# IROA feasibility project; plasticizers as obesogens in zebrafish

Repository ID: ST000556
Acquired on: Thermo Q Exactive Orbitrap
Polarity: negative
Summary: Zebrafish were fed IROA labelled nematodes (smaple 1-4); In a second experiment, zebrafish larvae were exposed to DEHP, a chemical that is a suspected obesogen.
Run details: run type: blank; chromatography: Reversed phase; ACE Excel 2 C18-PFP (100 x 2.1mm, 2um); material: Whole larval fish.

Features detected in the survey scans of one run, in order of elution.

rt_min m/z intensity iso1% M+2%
17.02 238.084 3.5e4 - -
17.02 186.066 3.5e4 - -
17.02 236.069 3.3e4 - -
17.02 178.049 1.8e4 - -
17.02 225.077 1.6e4 - -
17.02 186.042 1.6e5 - -
17.02 138.031 1.5e5 - -
17.02 209.058 1.4e5 - -
17.02 186.078 1.4e5 - -
17.02 198.042 1.1e5 - -
17.02 160.027 9.9e4 - -
17.02 151.026 9.6e4 - -
17.02 185.071 8.2e4 - -
17.02 148.062 7.0e4 - -
17.02 173.035 6.9e4 - -
17.02 177.042 6.2e4 - -
17.02 189.042 6.1e4 - -
17.02 161.035 6.1e4 - -
17.02 163.026 6.0e4 - -
17.02 194.034 5.8e4 - -
17.02 175.051 5.5e4 - -
17.02 213.053 5.5e4 - -
17.02 174.055 5.3e4 - -
17.02 84.009 5.2e4 - -
17.02 215.069 4.3e4 - -
17.02 199.037 4.2e4 - -
17.02 227.069 4.2e4 - -
17.02 210.053 4.1e4 - -
17.02 220.063 4.0e4 - -
17.02 111.033 3.7e4 - -
17.02 234.053 3.4e4 - -
17.02 235.074 3.3e4 - -
17.02 225.053 3.2e4 - -
17.02 175.038 2.6e4 - -
17.02 204.053 2.5e4 - -
17.03 94.004 1.9e5 - -
17.03 146.023 1.9e5 - -
17.03 180.032 1.8e5 - -
17.03 155.024 1.8e5 - -
17.03 171.031 1.8e5 - -
17.03 194.047 1.7e5 - -
17.03 135.044 1.7e5 - -
17.03 156.057 1.3e5 - -
17.03 136.015 1.3e5 - -
17.03 195.042 1.3e5 - -
17.03 175.062 1.3e5 - -
17.03 160.052 1.3e5 - -
17.03 171.043 1.2e5 - -
17.03 170.036 1.2e5 - -
17.03 200.057 1.2e5 - -
17.03 185.058 1.2e5 - -
17.03 135.020 1.2e5 - -
17.03 96.009 1.1e5 - -
17.03 159.043 1.1e5 - -
17.03 179.036 1.1e5 - -
17.03 185.047 1.1e5 - -
17.03 183.031 1.1e5 - -
17.03 172.027 9.9e4 - -
17.03 169.028 9.7e4 - -
17.03 115.018 9.6e4 - -
17.03 137.047 9.5e4 - -
17.03 208.063 9.5e4 - -
17.03 77.014 9.4e4 - -
17.03 207.042 9.0e4 - -
17.03 183.067 8.8e4 - -
17.03 192.032 8.3e4 - -
17.03 206.047 8.3e4 - -
17.03 164.047 8.1e4 - -
17.03 187.062 8.0e4 - -
17.03 153.020 7.9e4 - -
17.03 181.040 7.7e4 - -
17.03 184.026 7.6e4 - -
17.03 167.024 7.6e4 - -
17.03 221.058 7.6e4 - -
17.03 148.015 7.4e4 - -
17.03 169.015 7.3e4 - -
17.03 195.055 7.3e4 - -
17.03 162.031 7.2e4 - -
17.03 223.073 7.1e4 - -
17.03 148.027 6.9e4 - -
17.03 196.051 6.9e4 - -
17.03 193.039 6.7e4 - -
17.03 181.027 6.4e4 - -
17.03 197.047 6.2e4 - -
17.03 182.035 6.1e4 - -
17.03 212.058 6.0e4 19 -
17.03 179.023 6.0e4 - -
17.03 193.051 5.8e4 - -
17.03 168.056 5.6e4 - -
17.03 184.039 5.5e4 - -
17.03 175.026 5.5e4 - -
17.03 79.006 5.4e4 - -
17.03 180.044 5.4e4 - -
17.03 171.019 5.2e4 - -
17.03 101.014 5.1e4 - -
17.03 222.053 4.8e4 - -
17.03 193.027 4.7e4 - -
17.03 195.068 4.6e4 - -
17.03 174.031 4.5e4 - -
17.03 210.079 4.1e4 - -
17.03 208.050 4.0e4 - -
17.03 186.054 4.0e4 - -
17.03 199.063 4.0e4 - -
17.03 137.023 3.9e4 - -
17.03 199.049 3.6e4 - -
17.03 209.047 3.4e4 - -
17.03 210.042 3.4e4 - -
17.03 190.016 3.4e4 - -
17.03 212.068 3.2e4 - -
17.03 208.038 3.1e4 - -
17.03 160.015 3.1e4 - -
17.03 163.039 3.1e4 - -
17.03 233.058 3.0e4 - -
17.03 219.042 3.0e4 - -
17.03 112.028 2.9e4 - -
17.03 224.058 2.9e4 - -
17.03 198.054 2.8e4 - -
17.03 201.042 2.7e4 - -
17.03 208.027 2.7e4 - -
17.03 216.053 2.3e4 - -
17.03 248.068 2.3e4 - -
17.03 220.050 2.2e4 - -
17.03 125.035 1.9e5 - -
17.03 80.025 1.3e5 - -
17.03 198.078 1.1e5 - -
17.03 162.055 7.3e4 - -
17.03 210.066 5.7e4 - -
17.03 185.034 5.0e4 - -
17.03 197.071 4.0e4 - -
17.03 187.074 3.6e4 - -
17.03 211.062 3.4e4 - -
17.03 207.055 3.2e4 - -
17.03 180.019 2.7e4 - -
17.03 205.039 2.2e4 - -
17.03 189.053 1.8e4 - -
17.03 224.069 4.1e4 - -
17.03 187.038 2.2e4 - -
17.03 200.081 2.1e4 - -
17.04 96.032 1.7e5 - -
17.04 98.012 6.6e4 - -
17.04 195.031 3.8e4 - -
17.04 221.046 3.1e4 - -
17.04 222.078 2.4e4 - -
17.04 211.050 2.4e4 - -
17.04 222.042 2.1e4 - -
17.04 221.069 2.0e4 - -
17.04 171.056 1.5e5 - -
17.04 146.060 9.7e4 - -
17.04 123.044 8.1e4 - -
17.04 198.067 4.6e4 - -
17.04 148.071 2.7e4 - -
17.04 152.939 6.3e4 - -
17.04 196.038 2.9e4 - -
17.05 138.010 1.3e5 - -
17.05 153.033 1.3e5 - -
17.05 112.006 9.0e4 - -
17.05 152.025 9.0e4 - -
17.05 166.041 8.7e4 - -
17.05 139.030 8.7e4 - -
17.05 152.013 7.8e4 - -
17.05 126.022 7.8e4 - -
17.05 164.026 7.4e4 - -
17.05 76.006 6.7e4 - -
17.05 178.028 5.8e4 - -
17.05 191.036 5.6e4 - -
17.05 108.949 5.3e4 - -
17.05 166.029 4.2e4 - -
17.05 192.044 3.5e4 - -
17.05 148.945 3.4e4 - -
17.05 151.017 3.4e4 - -
17.05 205.052 3.3e4 - -
17.05 124.944 2.9e4 - -
17.05 180.057 2.8e4 - -
17.05 204.031 2.8e4 - -
17.05 209.069 2.4e4 - -
17.05 80.974 2.9e4 - -
17.05 194.060 2.8e4 - -
17.05 172.075 2.3e4 - -
17.06 110.012 3.7e4 - -
17.06 212.081 2.2e4 - -
17.06 112.015 3.1e4 - -
17.06 151.039 1.8e4 - -
17.07 85.004 1.2e5 - -
17.07 120.052 9.3e4 - -
17.07 109.060 1.7e4 - -
17.07 83.005 1.7e4 - -
17.10 87.019 6.8e4 - -
17.13 115.051 3.1e4 - -
17.36 92.025 1.9e4 - -
